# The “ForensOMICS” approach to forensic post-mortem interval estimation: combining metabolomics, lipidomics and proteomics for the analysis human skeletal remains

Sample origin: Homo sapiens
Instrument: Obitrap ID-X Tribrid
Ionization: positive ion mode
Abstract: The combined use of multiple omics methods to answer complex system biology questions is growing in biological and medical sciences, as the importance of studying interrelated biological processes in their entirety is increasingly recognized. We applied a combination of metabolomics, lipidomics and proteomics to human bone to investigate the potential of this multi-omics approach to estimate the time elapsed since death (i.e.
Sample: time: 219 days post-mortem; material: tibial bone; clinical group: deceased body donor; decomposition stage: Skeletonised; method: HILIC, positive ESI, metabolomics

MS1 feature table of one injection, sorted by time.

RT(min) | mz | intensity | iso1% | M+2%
6.57 | 754.4726 | 1.1e5 | - | -
6.57 | 229.1538 | 1.1e5 | - | -
6.57 | 524.7070 | 8.5e4 | - | -
6.57 | 626.3954 | 8.2e4 | - | -
6.57 | 171.1234 | 7.2e4 | - | -
6.57 | 597.3796 | 5.9e4 | - | -
6.57 | 379.2481 | 5.5e4 | - | -
6.57 | 205.1076 | 5.0e4 | - | -
6.57 | 519.3753 | 4.8e4 | - | -
6.57 | 709.5140 | 3.8e4 | - | -
6.58 | 596.7107 | 2.0e5 | - | -
6.58 | 277.1173 | 1.6e5 | - | -
6.58 | 274.2731 | 5.5e4 | - | -
6.60 | 552.3502 | 3.0e5 | - | -
6.60 | 577.3649 | 1.9e5 | - | -
6.60 | 611.7205 | 1.1e5 | - | -
6.60 | 655.0777 | 1.0e5 | - | -
6.60 | 798.4982 | 9.0e4 | - | -
6.60 | 695.5082 | 6.3e4 | - | -
6.60 | 130.1625 | 3.7e4 | - | -
6.61 | 775.4823 | 2.8e5 | 64 | -
6.61 | 538.0093 | 2.8e5 | 55 | -
6.61 | 753.9707 | 2.6e5 | - | -
6.61 | 493.6491 | 2.5e5 | 77 | -
6.61 | 469.7988 | 2.3e5 | - | -
6.61 | 147.1203 | 2.1e5 | - | -
6.61 | 410.7870 | 2.0e5 | - | -
6.61 | 841.5211 | 1.8e5 | 33 | -
6.61 | 553.0190 | 1.6e5 | - | -
6.61 | 626.0614 | 1.4e5 | - | -
6.61 | 684.5597 | 1.3e5 | - | -
6.61 | 636.7779 | 1.3e5 | - | -
6.61 | 451.7888 | 1.2e5 | - | -
6.61 | 523.6682 | 1.2e5 | - | -
6.61 | 173.4628 | 1.0e5 | - | -
6.61 | 641.0710 | 9.9e4 | - | -
6.61 | 907.5602 | 9.7e4 | 102 | -
6.61 | 885.5472 | 9.2e4 | 88 | -
6.61 | 582.3695 | 9.2e4 | - | -
6.61 | 524.3726 | 9.1e4 | - | -
6.61 | 684.4275 | 8.2e4 | - | -
6.61 | 670.0876 | 8.0e4 | - | -
6.61 | 923.6352 | 7.4e4 | - | -
6.61 | 412.7826 | 7.0e4 | - | -
6.61 | 156.0761 | 6.2e4 | - | -
6.61 | 745.5841 | 6.1e4 | - | -
6.61 | 626.7299 | 5.9e4 | - | -
6.61 | 513.8213 | 5.7e4 | - | -
6.61 | 468.8143 | 5.6e4 | - | -
6.61 | 225.1225 | 5.1e4 | - | -
6.61 | 844.5832 | 4.7e4 | - | -
6.61 | 789.6101 | 4.6e4 | - | -
6.61 | 141.9827 | 4.4e4 | - | -
6.61 | 612.4240 | 4.3e4 | - | -
6.61 | 965.7149 | 4.3e4 | - | -
6.61 | 510.8248 | 4.1e4 | - | -
6.63 | 445.2872 | 1.1e5 | - | -
6.64 | 612.7589 | 3.9e4 | - | -
6.64 | 908.5601 | 3.8e4 | - | -
6.65 | 238.0789 | 2.0e5 | - | -
6.65 | 143.1173 | 1.0e5 | - | -
6.65 | 185.1389 | 8.8e4 | - | -
6.65 | 134.1170 | 6.1e4 | - | -
6.65 | 519.0409 | 6.1e4 | - | -
6.65 | 154.0969 | 5.6e4 | - | -
6.65 | 666.4663 | 4.9e4 | - | -
6.65 | 679.4320 | 4.3e4 | - | -
6.65 | 170.1169 | 4.3e4 | - | -
6.65 | 469.8612 | 4.2e4 | - | -
6.65 | 668.9815 | 4.0e4 | - | -
6.65 | 685.0965 | 3.7e4 | - | -
6.66 | 199.0706 | 1.0e5 | - | -
6.66 | 171.1122 | 4.0e4 | - | -
6.67 | 216.0971 | 1.5e5 | - | -
6.67 | 140.0812 | 6.9e4 | - | -
6.67 | 183.1121 | 4.4e4 | - | -
6.69 | 301.8874 | 5.3e4 | - | -
6.70 | 309.2374 | 1.4e5 | - | -
6.70 | 464.6328 | 8.4e4 | - | -
6.70 | 314.1810 | 5.4e4 | - | -
6.70 | 902.6258 | 3.9e4 | - | -
6.70 | 169.0965 | 3.7e4 | - | -
6.71 | 168.1125 | 9.3e4 | - | -
6.71 | 629.4691 | 7.5e4 | - | -
6.71 | 673.9966 | 5.7e4 | - | -
6.71 | 582.7037 | 5.6e4 | - | -
6.71 | 607.4560 | 5.4e4 | - | -
6.71 | 585.9448 | 5.1e4 | - | -
6.71 | 735.0205 | 4.5e4 | - | -
6.71 | 745.4716 | 4.5e4 | - | -
6.71 | 651.9840 | 4.5e4 | - | -
6.71 | 428.2131 | 4.3e4 | - | -
6.71 | 760.4613 | 4.3e4 | - | -
6.71 | 740.0357 | 4.2e4 | - | -
6.71 | 848.5136 | 3.8e4 | - | -
6.71 | 906.6964 | 3.7e4 | - | -
6.72 | 139.0973 | 8.1e4 | - | -
6.72 | 173.4597 | 1.1e5 | - | -
6.72 | 132.1014 | 6.2e4 | - | -
6.72 | 370.7351 | 3.7e4 | - | -
